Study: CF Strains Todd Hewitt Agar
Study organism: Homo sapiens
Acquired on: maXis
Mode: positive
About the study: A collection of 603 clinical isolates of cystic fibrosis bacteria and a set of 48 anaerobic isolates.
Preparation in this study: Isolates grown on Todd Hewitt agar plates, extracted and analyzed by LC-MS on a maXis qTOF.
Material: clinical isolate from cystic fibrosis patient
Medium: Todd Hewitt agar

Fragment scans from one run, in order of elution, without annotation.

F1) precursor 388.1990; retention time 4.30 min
5-30%: 166.090 / 230.160 / 244.164 / 183.109 / 183.146 / 320.653 / 334.139 / 84.082. 30-100%: 171.148 / 368.670 / 361.660 / 354.687 / 320.145 / 359.671 / 346.675 / 384.665 / 149.022 / 229.098 / 378.164 / 371.172 / 369.684 / 315.661 / 360.167 / 98.062 / 353.651 / 341.683 / 369.160 / 377.329.

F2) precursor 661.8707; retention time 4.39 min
0-5%: 397.241 / 440.242 / 398.238 / 360.196 / 246.069 / 245.029 / 296.192 / 383.227 / 659.339 / 355.162 / 584.322. 5-30%: 583.324 / 496.313 / 246.116 / 230.114 / 345.708 / 101.069 / 116.075 / 229.155 / 609.336 / 287.128 / 298.214 / 470.233 / 365.222 / 323.166 / 342.182 / 227.101. 30-100%: 245.114.

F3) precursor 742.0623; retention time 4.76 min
5-30%: 666.684 / 666.020 / 667.022 / 229.141 / 345.182 / 344.183 / 475.253 / 201.138 / 325.185 / 527.808 / 474.741 / 183.110 / 323.267 / 368.211 / 491.273 / 86.095 / 667.672 / 166.813 / 481.754 / 704.403 / 627.998 / 668.028 / 513.808 / 672.347 / 155.117. 30-100%: 200.140 / 228.135 / 666.351.

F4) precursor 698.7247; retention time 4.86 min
5-30%: 345.181 / 583.326 / 474.274 / 332.185 / 146.089 / 594.531 / 695.358 / 425.714 / 611.371 / 373.174 / 244.126 / 211.141 / 426.228 / 610.772 / 376.727 / 168.104 / 613.841 / 183.146 / 439.285 / 568.318 / 177.112 / 190.120 / 613.305. 30-100%: 473.274 / 474.743 / 344.182 / 475.256 / 523.803.

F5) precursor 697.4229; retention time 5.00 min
5-30%: 197.164 / 474.280 / 376.225 / 475.284 / 225.162 / 260.237 / 513.174 / 128.107 / 102.070 / 275.129 / 265.141 / 346.207 / 244.118 / 86.094 / 133.088 / 335.957 / 233.189 / 594.740 / 447.178 / 611.883 / 212.128 / 255.129 / 312.156 / 306.217 / 452.237 / 612.729 / 638.364. 30-100%: 473.275.

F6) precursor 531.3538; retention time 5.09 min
5-30%: 229.148 / 110.070 / 235.151 / 138.039 / 410.173 / 149.096 / 292.131 / 274.984 / 226.154 / 140.065 / 164.932 / 349.016 / 145.051 / 348.211 / 230.118 / 474.172 / 484.688 / 514.335 / 528.284 / 157.873 / 279.236 / 462.291 / 252.064 / 378.129 / 419.290 / 378.002. 30-100%: 531.351 / 235.119.

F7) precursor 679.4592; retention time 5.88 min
5-30%: 250.045 / 560.153 / 234.109 / 628.601 / 315.166 / 574.057 / 169.129 / 587.027 / 438.199 / 408.186 / 453.180 / 341.183 / 433.169 / 290.089 / 504.585 / 149.009 / 510.034 / 579.518 / 675.229 / 223.049 / 235.184 / 461.999 / 392.153 / 514.322 / 184.157 / 566.977 / 594.313. 30-100%: 679.459.

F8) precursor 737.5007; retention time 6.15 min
5-30%: 475.821 / 135.001 / 437.025 / 701.031 / 387.068 / 524.256 / 115.037 / 279.126 / 413.234 / 290.953 / 225.154 / 575.925 / 671.433 / 175.038 / 295.053 / 328.096 / 430.117 / 570.951 / 221.124 / 335.101 / 489.262 / 697.010 / 267.168 / 608.333 / 261.123 / 577.931. 30-100%: 737.500 / 437.194.

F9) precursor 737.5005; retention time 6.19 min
5-30%: 438.200 / 247.081 / 107.970 / 120.078 / 330.030 / 306.980 / 600.865 / 484.955 / 306.204 / 425.242 / 137.058 / 220.082 / 371.234 / 438.262 / 199.027 / 544.277 / 159.137 / 393.190 / 400.094 / 435.307 / 456.029 / 172.991 / 321.195 / 360.164 / 480.992 / 428.199. 30-100%: 737.501 / 437.191.

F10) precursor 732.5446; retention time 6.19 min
5-30%: 117.091 / 291.225 / 175.140 / 287.967 / 478.819 / 159.109 / 230.142 / 439.743 / 166.985 / 528.874 / 644.007 / 316.223 / 575.993 / 254.139 / 234.186 / 417.233 / 427.944 / 477.042 / 131.004 / 258.963 / 214.145 / 118.100 / 592.539 / 627.128 / 426.387 / 438.207 / 444.895. 30-100%: 437.194.

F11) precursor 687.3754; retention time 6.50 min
0-5%: 411.186 / 536.596 / 335.203 / 319.154 / 409.260 / 209.041 / 305.839. 5-30%: 353.162 / 317.143 / 412.209 / 595.341 / 336.158 / 323.153. 30-100%: 409.189 / 410.194 / 335.151.

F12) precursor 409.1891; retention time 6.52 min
5-30%: 318.147 / 86.094 / 123.085 / 132.068 / 150.127 / 131.003 / 341.162 / 180.138 / 326.144 / 140.074 / 167.088 / 335.261 / 241.056 / 307.147 / 190.058 / 294.085 / 294.037 / 336.165 / 333.088 / 323.157 / 347.195 / 326.288 / 133.102 / 211.830 / 325.190. 30-100%: 335.154 / 317.144 / 353.163.

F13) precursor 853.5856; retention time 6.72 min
5-30%: 115.037 / 117.091 / 647.832 / 148.040 / 831.967 / 273.053 / 512.868 / 131.001 / 215.138 / 788.111 / 153.811 / 486.133 / 669.160 / 316.188 / 706.993 / 849.623 / 508.134 / 808.980 / 652.374 / 601.070 / 850.666 / 759.194 / 356.713 / 600.783 / 620.535 / 169.026 / 612.184. 30-100%: 853.592.

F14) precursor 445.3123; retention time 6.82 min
5-30%: 230.944 / 109.096 / 119.089 / 286.952 / 274.038 / 352.281 / 176.068 / 264.950 / 86.096 / 151.152 / 167.145 / 291.146 / 84.081 / 168.032 / 399.243 / 136.939 / 309.083 / 143.135 / 443.286 / 303.115 / 164.929 / 299.251 / 177.075 / 401.176 / 280.986 / 443.127 / 174.923. 30-100%: 445.313.

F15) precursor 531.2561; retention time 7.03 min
5-30%: 411.304 / 306.169 / 112.027 / 366.054 / 407.271 / 307.154 / 246.987 / 358.995 / 405.020 / 300.060 / 340.043 / 478.967 / 133.089 / 209.098 / 283.190 / 357.231 / 177.106 / 277.217 / 224.135 / 465.013 / 437.196 / 130.060 / 438.186 / 121.106 / 135.001 / 317.709 / 352.901. 30-100%: 531.255.

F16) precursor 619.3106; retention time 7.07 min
0-5%: 242.292 / 273.111 / 355.081 / 169.018 / 295.105 / 616.815 / 217.134 / 132.109 / 415.233 / 599.978 / 287.144 / 459.124 / 527.229 / 358.284 / 387.150 / 437.909 / 86.114 / 389.175 / 527.005 / 592.532. 5-30%: 409.907 / 500.353 / 161.119 / 447.178 / 563.216 / 280.074 / 306.109. 30-100%: 619.310.

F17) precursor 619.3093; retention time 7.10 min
5-30%: 89.059 / 419.371 / 338.739 / 469.021 / 546.160 / 617.324 / 345.201 / 369.168 / 543.238 / 265.167 / 496.159 / 229.153 / 390.887 / 421.262 / 474.141 / 202.109 / 130.087 / 239.090 / 268.981 / 295.231 / 266.171 / 616.282 / 263.812 / 501.287 / 529.472 / 539.352 / 137.025. 30-100%: 619.311.

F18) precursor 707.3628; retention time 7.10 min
5-30%: 690.199 / 149.019 / 367.215 / 561.599 / 365.141 / 321.080 / 577.057 / 201.118 / 415.873 / 135.112 / 566.504 / 427.314 / 298.028 / 467.214 / 539.288 / 565.502 / 177.056 / 607.411 / 693.964 / 133.100 / 520.499 / 541.266 / 563.522 / 610.463 / 134.980 / 177.112 / 436.972. 30-100%: 707.361.

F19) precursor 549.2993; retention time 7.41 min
5-30%: 380.172 / 233.108 / 546.493 / 378.206 / 473.907 / 239.152 / 379.229 / 341.198 / 273.167 / 259.962 / 409.702 / 104.995 / 379.952 / 91.059 / 201.090 / 216.110 / 359.183 / 380.215 / 382.704 / 514.259 / 133.084 / 189.004 / 348.986 / 471.357 / 215.100 / 371.402 / 461.341. 30-100%: 379.170.

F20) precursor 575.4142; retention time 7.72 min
5-30%: 277.171 / 123.116 / 130.998 / 137.044 / 223.151 / 451.380 / 250.171 / 475.380 / 125.103 / 184.956 / 263.164 / 247.059 / 468.088 / 283.280 / 352.080 / 365.089 / 369.183 / 463.155 / 218.066 / 312.104 / 560.691 / 565.952 / 541.335 / 366.301 / 160.079 / 310.242 / 134.090. 30-100%: 575.417.

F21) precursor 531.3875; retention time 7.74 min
5-30%: 171.064 / 229.112 / 158.018 / 261.927 / 225.115 / 299.118 / 173.134 / 135.001 / 263.067 / 362.155 / 315.145 / 232.840 / 473.237 / 476.269 / 498.163 / 188.125 / 357.990 / 233.140 / 420.166 / 313.063 / 341.015 / 435.361 / 474.319 / 229.148 / 249.037 / 373.217 / 388.983. 30-100%: 531.388.

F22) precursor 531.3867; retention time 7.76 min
5-30%: 111.042 / 171.092 / 413.033 / 357.253 / 154.134 / 397.922 / 299.210 / 300.925 / 205.162 / 444.848 / 392.161 / 377.163 / 338.911 / 271.317 / 245.144 / 244.898 / 471.238 / 115.043 / 362.855 / 205.883 / 277.147 / 262.143 / 343.136 / 322.046 / 505.060 / 281.146 / 181.984. 30-100%: 531.388.

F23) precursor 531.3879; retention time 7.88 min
5-30%: 365.192 / 264.876 / 336.219 / 135.001 / 101.079 / 155.150 / 161.129 / 179.147 / 267.080 / 344.998 / 135.124 / 179.107 / 153.123 / 185.040 / 83.087 / 136.121 / 521.039 / 525.286 / 137.130 / 290.211 / 388.086 / 417.107 / 157.122 / 163.055 / 399.204 / 338.940 / 99.080. 30-100%: 531.386.

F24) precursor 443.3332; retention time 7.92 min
0-5%: 172.035 / 260.119 / 399.229 / 314.961 / 285.711 / 438.178. 5-30%: 228.928 / 185.121 / 247.049 / 281.069 / 277.137 / 81.068 / 221.068 / 332.174 / 95.084 / 193.020 / 293.182 / 314.140 / 385.169 / 284.263 / 162.127 / 261.036 / 331.168 / 195.128 / 289.091 / 226.148 / 340.314. 30-100%: 443.334.

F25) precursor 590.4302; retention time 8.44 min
30-100%: 108.084 / 233.173 / 117.093 / 588.348 / 459.329 / 512.359 / 304.300 / 521.261 / 313.277 / 370.246 / 239.241 / 449.995 / 99.078 / 291.730 / 298.172 / 551.507 / 587.560 / 87.041 / 157.119 / 137.106 / 372.153 / 531.404 / 475.297 / 484.705 / 258.947 / 304.258 / 588.315 / 164.929.

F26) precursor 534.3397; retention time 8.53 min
5-30%: 422.216 / 423.212 / 250.898 / 221.077 / 282.287 / 363.180 / 236.836 / 337.280 / 531.392 / 299.114 / 473.284 / 421.172 / 403.840 / 487.312 / 219.176 / 222.111 / 356.029 / 280.250 / 199.990 / 307.115 / 445.335 / 177.130 / 184.883 / 229.114 / 244.873 / 299.299 / 478.336. 30-100%: 534.340.

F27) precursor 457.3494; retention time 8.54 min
5-30%: 185.116 / 443.357 / 382.700 / 218.155 / 261.098 / 242.861 / 222.976 / 135.114 / 164.934 / 169.088 / 419.290 / 455.180 / 183.144 / 357.182 / 170.996 / 95.088 / 295.231 / 80.028 / 411.277 / 186.913 / 289.186 / 224.120 / 177.070 / 390.797 / 452.111 / 377.036 / 454.756. 30-100%: 457.352.

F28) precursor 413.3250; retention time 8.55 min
5-30%: 328.079 / 229.994 / 283.264 / 83.083 / 338.344 / 343.225 / 153.052 / 381.259 / 266.078 / 300.274 / 189.018 / 195.039 / 327.069 / 137.067 / 408.842 / 195.059 / 370.112 / 411.243. 30-100%: 413.322.

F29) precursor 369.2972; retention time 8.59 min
5-30%: 324.318 / 109.105 / 327.654 / 195.053 / 144.986 / 99.066 / 324.343 / 329.264 / 272.146 / 322.343 / 273.141 / 196.123 / 217.198 / 283.267 / 146.097 / 325.341 / 156.890 / 161.079 / 245.085 / 184.994 / 186.998 / 216.230 / 230.087. 30-100%: 369.296.

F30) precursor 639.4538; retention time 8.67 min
30-100%: 291.212 / 117.090 / 135.003 / 215.147 / 360.915 / 228.087 / 497.232 / 157.097 / 244.164 / 389.262 / 336.216 / 413.198 / 181.193 / 227.205 / 175.134 / 233.183 / 390.215 / 182.153 / 470.693 / 474.782 / 273.197 / 304.852 / 621.416 / 339.149 / 349.184 / 162.049 / 437.301 / 425.246.
